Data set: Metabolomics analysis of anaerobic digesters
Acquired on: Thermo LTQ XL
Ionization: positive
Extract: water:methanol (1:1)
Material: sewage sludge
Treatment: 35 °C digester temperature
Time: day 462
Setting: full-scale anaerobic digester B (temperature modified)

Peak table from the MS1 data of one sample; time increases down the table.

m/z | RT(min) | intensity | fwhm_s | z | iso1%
61.047 | 15.85 | 1.5e4 | 67 | - | -
391.284 | 15.85 | 1.4e4 | 94 | - | -
196.952 | 15.86 | 4.1e5 | 70 | - | -
307.488 | 15.86 | 1.6e4 | 14 | - | -
436.944 | 15.86 | 1.4e4 | 9 | - | -
139.990 | 15.86 | 1.4e4 | 14 | - | -
568.332 | 15.86 | 1.1e4 | 20 | - | -
420.280 | 15.86 | 9.0e3 | 7 | - | -
288.118 | 15.86 | 8.4e3 | 22 | - | -
200.019 | 15.88 | 3.7e4 | 12 | - | -
81.520 | 15.88 | 1.4e4 | 12 | - | -
256.939 | 15.88 | 1.1e4 | 12 | - | -
411.322 | 15.88 | 9.3e3 | 5 | - | -
118.086 | 15.89 | 2.7e4 | 6 | - | -
204.141 | 15.89 | 1.3e4 | 27 | - | -
59.066 | 15.91 | 8.2e3 | 21 | - | -
81.987 | 15.92 | 5.0e4 | 34 | - | -
282.014 | 15.92 | 1.2e4 | 10 | - | -
147.112 | 15.92 | 8.7e3 | 8 | - | -
157.998 | 15.92 | 8.4e3 | 24 | - | -
208.558 | 15.92 | 8.3e3 | 10 | - | -
195.122 | 15.92 | 8.0e3 | 8 | - | -
567.328 | 15.94 | 3.1e4 | 24 | - | -
153.090 | 15.94 | 1.6e4 | 23 | - | -
330.897 | 15.95 | 1.5e4 | 15 | - | -
302.304 | 15.95 | 1.2e4 | 8 | - | -
177.007 | 15.95 | 9.7e3 | 13 | - | -
107.030 | 15.95 | 8.0e3 | 4 | - | -
81.988 | 15.98 | 5.4e4 | 6 | - | -
60.063 | 15.98 | 3.7e4 | 15 | - | -
200.012 | 15.98 | 1.2e4 | 7 | - | -
88.075 | 15.99 | 7.7e4 | 117 | - | -
241.528 | 15.99 | 1.3e4 | 12 | - | -
200.028 | 16.01 | 2.6e4 | 5 | - | -
112.896 | 16.01 | 2.2e4 | 36 | - | -
267.172 | 16.01 | 1.2e4 | 5 | - | -
223.010 | 16.01 | 1.1e4 | 13 | - | -
256.939 | 16.01 | 1.0e4 | 5 | - | -
165.965 | 16.01 | 8.6e3 | 9 | - | -
256.948 | 16.01 | 8.2e3 | 5 | - | -
